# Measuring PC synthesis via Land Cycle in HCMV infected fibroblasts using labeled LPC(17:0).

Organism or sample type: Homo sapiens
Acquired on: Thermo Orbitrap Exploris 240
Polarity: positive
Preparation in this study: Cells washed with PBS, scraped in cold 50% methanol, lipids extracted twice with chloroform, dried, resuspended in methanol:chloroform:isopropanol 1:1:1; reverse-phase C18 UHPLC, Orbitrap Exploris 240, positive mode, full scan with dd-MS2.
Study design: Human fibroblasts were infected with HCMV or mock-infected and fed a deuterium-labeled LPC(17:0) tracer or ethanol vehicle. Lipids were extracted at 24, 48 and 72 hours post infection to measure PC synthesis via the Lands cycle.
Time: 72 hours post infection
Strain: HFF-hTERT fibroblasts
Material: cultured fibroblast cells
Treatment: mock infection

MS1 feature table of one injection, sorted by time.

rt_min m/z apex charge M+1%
8.58 667.6043 5.5e4 - -
8.58 546.3597 4.9e4 - -
8.58 514.3951 4.2e4 - -
8.58 435.3220 3.9e4 - -
8.59 747.7343 3.8e5 1 51
8.59 773.7311 1.0e5 - -
8.59 917.6695 8.9e4 1 51
8.59 774.7340 8.1e4 - -
8.59 685.4986 6.6e4 - -
8.59 808.6203 5.7e4 - -
8.59 660.5931 4.6e4 - -
8.60 800.6981 3.7e5 - -
8.60 849.6815 3.5e5 1 53
8.60 733.7177 5.8e4 - -
8.60 575.5011 4.4e4 - -
8.61 663.5762 7.9e4 - -
8.64 622.6134 2.9e5 1 42
8.64 644.5960 5.4e4 - -
8.65 847.6950 3.2e5 - -
8.65 780.5889 1.1e5 - -
8.65 608.5978 8.5e4 - -
8.65 834.5236 4.6e4 - -
8.66 848.6970 3.4e5 - -
8.66 758.6061 2.8e5 1 49
8.66 826.7136 2.3e5 - -
8.66 590.5871 1.4e5 1 39
8.66 782.6501 1.0e5 1 42
8.66 666.6396 7.2e4 - -
8.66 864.6458 4.5e4 - -
8.66 228.2322 3.9e4 - -
8.67 843.6664 3.2e5 - -
8.67 815.6365 1.5e5 - -
8.67 648.5585 1.3e5 1 46
8.67 727.6971 1.1e5 1 47
8.67 866.7443 5.5e4 - -
8.67 709.6541 4.9e4 - -
8.67 621.5448 4.4e4 - -
8.68 794.6870 1.7e5 1 41
8.68 913.8178 1.6e5 1 63
8.68 824.6525 8.2e4 - -
8.68 836.6145 5.7e4 - -
8.68 680.6192 5.6e4 - -
8.68 802.5700 5.6e4 - -
8.68 659.5014 4.8e4 - -
8.68 878.6882 4.8e4 - -
8.68 563.5011 4.6e4 - -
8.68 686.5717 4.2e4 - -
8.68 295.1903 4.1e4 - -
8.69 610.5430 2.2e5 1 42
8.69 689.6818 1.8e5 1 62
8.69 570.5504 1.4e5 1 46
8.69 655.5273 9.7e4 1 58
8.69 651.5763 7.7e4 - -
8.69 881.6825 6.2e4 - -
8.69 766.6750 6.0e4 - -
8.69 902.6661 4.9e4 - -
8.69 507.3656 4.6e4 - -
8.69 735.6704 4.2e4 - -
8.70 603.5348 2.7e5 1 51
8.70 605.5873 2.5e5 1 38
8.70 520.5088 2.4e5 1 32
8.70 698.2553 2.4e5 1 70
8.70 327.2894 2.2e5 1 23
8.70 313.2737 2.1e5 1 29
8.70 643.6034 1.7e5 1 49
8.70 670.6334 1.3e5 1 49
8.70 642.6018 8.9e4 - -
8.70 761.7302 8.4e4 1 41
8.70 788.6510 7.5e4 - -
8.70 649.5185 5.8e4 - -
8.70 318.3053 5.2e4 - -
8.70 721.7188 5.2e4 - -
8.70 583.5298 4.7e4 - -
8.70 729.6614 4.7e4 - -
8.70 852.6462 4.1e4 - -
8.71 656.5980 4.3e5 1 51
8.71 735.7341 3.0e5 1 54
8.71 694.7187 2.8e5 1 45
8.71 730.6138 2.1e5 1 57
8.71 838.7140 1.5e5 1 41
8.71 692.6553 8.5e4 1 60
8.71 680.7033 7.7e4 - -
8.71 615.5795 5.9e4 - -
8.71 893.6796 5.6e4 - -
8.71 661.6157 5.2e4 - -
8.71 725.5857 5.0e4 - -
8.71 467.2211 4.3e4 - -
8.71 777.5476 4.1e4 - -
8.72 860.6969 1.9e5 - -
8.73 825.6827 2.3e5 1 40
8.73 662.5723 1.5e5 - -
8.73 667.5273 8.9e4 1 60
8.73 746.6660 8.5e4 - -
8.73 721.5949 5.4e4 - -
8.73 834.5237 4.6e4 - -
8.74 784.6215 1.7e5 1 49
8.74 869.6822 1.3e5 1 41
8.74 853.7124 7.9e4 - -
8.74 747.6701 6.7e4 - -
8.74 672.6290 5.0e4 1 65
